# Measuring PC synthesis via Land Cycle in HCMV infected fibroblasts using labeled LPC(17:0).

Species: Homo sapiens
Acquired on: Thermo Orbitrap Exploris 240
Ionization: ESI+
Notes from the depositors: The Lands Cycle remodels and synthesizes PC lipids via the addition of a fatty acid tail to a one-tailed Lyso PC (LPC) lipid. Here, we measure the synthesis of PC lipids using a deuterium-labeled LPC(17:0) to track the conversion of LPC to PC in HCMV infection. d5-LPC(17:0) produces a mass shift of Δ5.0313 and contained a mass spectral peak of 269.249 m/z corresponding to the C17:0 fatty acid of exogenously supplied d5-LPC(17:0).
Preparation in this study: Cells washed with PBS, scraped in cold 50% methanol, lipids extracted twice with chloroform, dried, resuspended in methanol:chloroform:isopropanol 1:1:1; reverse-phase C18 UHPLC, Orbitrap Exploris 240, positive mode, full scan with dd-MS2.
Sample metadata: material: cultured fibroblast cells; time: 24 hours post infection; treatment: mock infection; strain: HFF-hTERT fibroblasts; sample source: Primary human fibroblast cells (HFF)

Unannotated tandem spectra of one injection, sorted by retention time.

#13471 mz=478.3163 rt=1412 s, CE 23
53.7170 77
66.0337 74
75.2460 97
81.4815 100
95.2040 77
154.2950 74
226.6535 78
293.6793 72
359.7374 83

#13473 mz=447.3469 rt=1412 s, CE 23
71.9832 50
90.0333 58
127.8390 51
194.0259 56
429.1458 100

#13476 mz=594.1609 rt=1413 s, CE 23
72.1021 76
80.8691 76
110.0620 100

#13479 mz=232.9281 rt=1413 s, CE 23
57.9593 55
185.8895 59
232.9286 100

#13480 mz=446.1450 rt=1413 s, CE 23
87.9935 100
97.9343 79
236.1242 85
248.7936 99
294.2019 95

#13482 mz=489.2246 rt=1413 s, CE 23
228.9258 7
279.7349 7
335.2354 8
489.2252 100

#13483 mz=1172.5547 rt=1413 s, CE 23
227.0104 81
255.1225 100
346.9914 85
544.9737 86
641.5519 93
687.4214 95
840.4243 91
946.9024 81

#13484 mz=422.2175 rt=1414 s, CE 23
80.1043 100

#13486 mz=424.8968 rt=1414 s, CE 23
100.9445 87
132.0246 100
323.2996 93

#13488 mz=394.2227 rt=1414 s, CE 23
90.0719 100
138.8738 97
151.1954 77

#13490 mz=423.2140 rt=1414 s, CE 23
58.0892 9
75.0720 9
211.0023 8
292.8332 11
423.2135 100

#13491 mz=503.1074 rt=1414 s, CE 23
54.0216 21
95.9138 25
149.0450 23
167.0553 22
202.0657 40
207.1638 21
266.1117 23
281.0550 21
281.2664 20
299.0629 100
304.0783 19
343.1462 20
363.2079 19
415.0369 59

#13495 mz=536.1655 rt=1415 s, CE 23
62.0368 30
75.9553 25
104.1376 25
117.9730 24
121.0583 27
185.0929 28
281.0510 44
289.2816 27
299.0614 100
318.3085 32
392.4489 25
415.0358 33
503.1089 35

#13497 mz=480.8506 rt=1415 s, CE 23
153.9149 75
198.2515 91
226.2346 77
350.8917 100
384.2250 78
385.7206 88

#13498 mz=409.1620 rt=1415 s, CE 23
217.2066 17
305.3178 18
392.7271 18
409.1616 100

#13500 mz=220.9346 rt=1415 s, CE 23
90.9766 100
99.8658 15
152.9652 17

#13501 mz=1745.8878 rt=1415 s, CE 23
255.1907 84
428.0114 98
657.6004 94
1198.7278 84
1517.9207 100

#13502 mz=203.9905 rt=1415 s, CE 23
60.0886 15
67.9358 17
125.8627 21
199.1525 19
203.9901 100

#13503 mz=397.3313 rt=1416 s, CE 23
60.2174 55
60.4705 45
62.5285 58
71.5694 52
76.8914 58
77.4740 52
127.4624 56
196.4031 53
201.6779 54
212.1609 50
329.4360 61
397.3343 100

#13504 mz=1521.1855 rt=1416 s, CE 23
150.4770 68
347.9390 71
404.0736 100
711.2551 78
1436.0892 87

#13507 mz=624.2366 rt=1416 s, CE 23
102.0155 82
102.9853 81
121.0275 82
176.1081 75
295.1027 100
295.1570 72
313.1152 72
328.8911 73
540.7136 76
546.2556 87

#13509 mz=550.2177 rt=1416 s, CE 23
76.9493 74
80.6049 80
89.6593 78
99.6721 79
101.1512 72
132.5969 89
133.0688 75
175.5238 79
206.6778 73
267.1624 100
460.5806 92

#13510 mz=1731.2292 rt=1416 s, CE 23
152.0427 78
185.0843 95
280.4302 82
349.5655 82
362.7625 85
389.4170 81
522.2478 100
715.9375 81
1188.5297 88

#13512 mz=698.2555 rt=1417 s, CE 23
107.9667 49
178.7881 39
186.0200 36
239.0952 75
295.1031 66
298.9940 35
369.1214 100
412.7798 36
419.6868 38
469.0595 34
490.7143 37
500.0040 35
532.6599 29
534.2594 29
564.3604 36
609.4717 33
631.1223 36

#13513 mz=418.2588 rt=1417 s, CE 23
70.0075 66
82.8946 60
90.0831 78
136.9109 63
143.0672 60
154.8822 58
282.9051 86
350.8911 100

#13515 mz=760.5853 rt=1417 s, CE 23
101.8746 24
149.0450 24
167.0560 30
184.0733 33
221.0841 23
239.0950 38
281.0517 56
293.8995 18
295.1031 24
299.0616 100
300.0627 60
301.0603 63
355.0696 46
356.0719 37
357.0673 44
359.0292 22
360.0300 28
361.0275 39
415.0380 27
416.0361 18
417.0359 43
429.0884 30
430.0880 29
431.0886 58
431.4668 21
477.0884 19
479.8171 19
503.1058 30
504.1103 24
505.1055 92
506.1055 31

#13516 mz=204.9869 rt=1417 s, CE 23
88.9782 22
148.0848 12
182.8490 11
204.9870 100

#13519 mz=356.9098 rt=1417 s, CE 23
51.0493 82
95.4656 97
103.7379 91
133.5948 82
193.4990 87
219.2560 83
244.6031 100

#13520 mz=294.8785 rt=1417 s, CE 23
139.0505 33
164.9206 100
194.2228 40
226.2265 30
262.7474 33
289.7757 34

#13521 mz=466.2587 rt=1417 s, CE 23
58.9855 97
72.0480 86
136.9282 89
254.9605 90
365.4376 100

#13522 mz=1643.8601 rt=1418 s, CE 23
156.6815 100
160.8174 91
187.3738 79
286.0172 90
434.8006 85
436.1925 90
557.2620 89
1224.2964 100

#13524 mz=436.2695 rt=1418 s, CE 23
62.9880 78
73.7036 67
85.4529 75
107.8351 100
115.4782 75
207.6753 77
208.8189 71
302.6137 80
362.6483 73

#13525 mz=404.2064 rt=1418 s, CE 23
138.0878 88
148.8966 98
159.0806 96
291.2702 100

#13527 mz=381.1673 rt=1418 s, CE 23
55.8139 7
82.6243 7
105.7126 7
105.7314 7
110.7674 7
110.8268 7
146.4998 8
206.6677 8
214.7377 8
381.1674 100

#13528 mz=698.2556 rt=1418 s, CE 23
88.9783 100
192.8048 88
258.8614 85
317.7192 88
324.0536 87
454.1244 83
476.5547 89
567.2078 88
627.4183 84

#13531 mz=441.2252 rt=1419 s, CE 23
68.9818 4
72.0217 4
91.9040 4
188.9474 5
190.9839 4
202.0656 7
314.3553 4
334.8123 5
441.2246 100

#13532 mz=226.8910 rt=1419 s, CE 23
155.0928 100
173.9190 98
194.9525 89
226.8920 93

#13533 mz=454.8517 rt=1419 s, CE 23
53.4894 91
60.0634 92
78.5384 98
91.8416 87
94.7551 82
113.6322 89
142.5448 100
251.3857 83
253.0161 85
312.6297 85
412.8613 88

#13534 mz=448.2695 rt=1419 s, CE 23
53.9322 88
60.0506 73
62.9428 86
66.0739 80
69.9511 87
118.0546 87
125.0126 100
307.9547 93

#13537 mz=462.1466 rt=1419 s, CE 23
90.9274 94
111.8780 91
196.0219 92
201.8328 93
290.9601 96
365.0175 100
449.7982 94
